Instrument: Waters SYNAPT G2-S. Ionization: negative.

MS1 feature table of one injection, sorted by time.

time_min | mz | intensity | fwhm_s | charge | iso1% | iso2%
2.70 | 349.149 | 1.5e3 | 8 | - | - | -
2.70 | 488.026 | 9.9e2 | 5 | - | - | -
2.70 | 231.124 | 9.5e2 | 5 | - | - | -
2.70 | 477.176 | 9.3e2 | 7 | - | - | -
2.70 | 145.065 | 9.1e2 | 4 | - | - | -
2.70 | 329.122 | 4.8e2 | 9 | - | - | -
2.70 | 180.038 | 3.5e2 | 19 | - | - | -
2.70 | 339.039 | 3.5e2 | 8 | - | - | -
2.70 | 627.142 | 2.5e2 | 20 | - | - | -
2.72 | 371.134 | 3.6e3 | 4 | - | - | -
2.72 | 289.039 | 2.5e3 | 12 | 1 | 20 | -
2.72 | 365.084 | 1.0e3 | 6 | - | - | -
2.72 | 395.030 | 8.6e2 | 17 | - | - | -
2.72 | 244.993 | 7.0e2 | 15 | - | - | -
2.72 | 651.122 | 6.9e2 | 13 | - | - | -
2.72 | 594.077 | 3.7e2 | 12 | - | - | -
2.72 | 204.030 | 3.4e2 | 19 | - | - | -
2.72 | 116.050 | 3.2e2 | 4 | - | - | -
2.72 | 357.119 | 3.0e2 | 6 | - | - | -
2.73 | 206.082 | 3.8e3 | 5 | - | - | -
2.73 | 359.134 | 3.4e3 | 8 | - | - | -
2.73 | 113.024 | 3.3e3 | 5 | - | - | -
2.73 | 162.023 | 1.4e3 | 6 | - | - | -
2.73 | 164.072 | 1.2e3 | 6 | - | - | -
2.73 | 402.044 | 5.9e2 | 12 | - | - | -
2.73 | 290.107 | 4.1e2 | 6 | - | - | -
2.73 | 386.118 | 3.8e2 | 7 | - | - | -
2.73 | 289.000 | 3.5e2 | 7 | - | - | -
2.73 | 273.076 | 2.2e2 | 17 | - | - | -
2.75 | 111.081 | 2.4e3 | 4 | - | - | -
2.75 | 334.133 | 1.8e3 | 6 | - | - | -
2.75 | 256.119 | 1.3e3 | 5 | - | - | -
2.75 | 341.125 | 1.1e3 | 5 | - | - | -
2.75 | 244.000 | 1.0e3 | 25 | - | - | -
2.75 | 388.159 | 6.1e2 | 6 | - | - | -
2.75 | 593.153 | 3.4e2 | 6 | - | - | -
2.75 | 107.049 | 3.2e2 | 8 | - | - | -
2.75 | 453.108 | 2.9e2 | 8 | - | - | -
2.78 | 307.139 | 3.0e3 | 5 | - | - | -
2.78 | 306.139 | 1.6e3 | 10 | - | - | -
2.78 | 665.173 | 1.3e3 | 8 | 1 | 33 | 15
2.78 | 647.125 | 1.3e3 | 8 | - | - | -
2.78 | 449.110 | 1.1e3 | 6 | - | - | -
2.78 | 216.125 | 1.1e3 | 6 | - | - | -
2.78 | 192.066 | 1.0e3 | 4 | - | - | -
2.78 | 379.161 | 9.5e2 | 8 | - | - | -
2.78 | 216.981 | 9.3e2 | 19 | - | - | -
2.78 | 137.024 | 8.1e2 | 7 | - | - | -
2.78 | 228.124 | 6.4e2 | 7 | - | - | -
2.78 | 215.128 | 5.8e2 | 6 | - | - | -
2.78 | 232.001 | 5.8e2 | 12 | - | - | -
2.78 | 565.122 | 5.3e2 | 11 | - | - | -
2.78 | 447.223 | 5.2e2 | 8 | - | - | -
2.78 | 428.044 | 3.4e2 | 17 | - | - | -
2.78 | 272.990 | 3.0e2 | 17 | - | - | -
2.78 | 637.103 | 2.5e2 | 36 | - | - | -
2.78 | 387.000 | 2.2e2 | 16 | - | - | -
2.80 | 359.135 | 1.8e3 | 11 | - | - | -
2.80 | 378.159 | 1.7e3 | 7 | - | - | -
2.80 | 626.146 | 1.4e3 | 23 | - | - | -
2.80 | 225.076 | 9.0e2 | 3 | - | - | -
2.80 | 369.118 | 9.0e2 | 10 | - | - | -
2.80 | 261.134 | 8.7e2 | 11 | - | - | -
2.80 | 187.007 | 7.6e2 | 12 | - | - | -
2.80 | 429.178 | 6.5e2 | 6 | - | - | -
2.80 | 405.176 | 6.2e2 | 9 | - | - | -
2.80 | 714.117 | 4.8e2 | 7 | - | - | -
2.80 | 582.127 | 4.5e2 | 9 | - | - | -
2.80 | 439.159 | 3.3e2 | 10 | - | - | -
2.80 | 233.012 | 2.3e2 | 10 | - | - | -
2.80 | 277.996 | 2.2e2 | 5 | - | - | -
2.81 | 488.156 | 3.0e3 | 3 | 1 | 24 | -
2.81 | 254.049 | 3.0e3 | 8 | 1 | 23 | -
2.81 | 666.091 | 2.7e3 | 5 | 1 | 32 | -
2.81 | 215.092 | 1.9e3 | 4 | - | - | -
2.81 | 195.066 | 1.6e3 | 8 | - | - | -
2.81 | 287.056 | 6.0e2 | 22 | - | - | -
2.81 | 283.119 | 3.9e2 | 8 | - | - | -
2.81 | 353.127 | 2.3e2 | 9 | - | - | -
2.81 | 356.122 | 2.3e2 | 10 | - | - | -
2.83 | 255.065 | 2.5e3 | 5 | - | - | -
2.83 | 376.143 | 2.1e3 | 6 | 1 | 30 | -
2.83 | 369.099 | 1.4e3 | 4 | - | - | -
2.83 | 320.118 | 1.4e3 | 6 | - | - | -
2.83 | 677.120 | 1.4e3 | 4 | - | - | -
2.83 | 587.145 | 1.2e3 | 3 | - | - | -
2.83 | 469.054 | 1.1e3 | 4 | - | - | -
2.83 | 202.108 | 1.1e3 | 8 | - | - | -
2.83 | 699.101 | 9.5e2 | 4 | - | - | -
2.83 | 291.134 | 7.1e2 | 10 | - | - | -
2.83 | 343.103 | 6.5e2 | 6 | - | - | -
2.83 | 433.208 | 5.6e2 | 8 | - | - | -
2.83 | 304.122 | 5.3e2 | 22 | - | - | -
2.83 | 445.207 | 4.1e2 | 10 | - | - | -
2.83 | 274.986 | 4.0e2 | 19 | - | - | -
2.83 | 301.166 | 3.9e2 | 19 | - | - | -
2.83 | 289.004 | 3.6e2 | 14 | - | - | -
2.83 | 350.000 | 3.4e2 | 14 | - | - | -
2.83 | 232.995 | 3.3e2 | 12 | - | - | -
2.83 | 382.017 | 3.1e2 | 28 | - | - | -
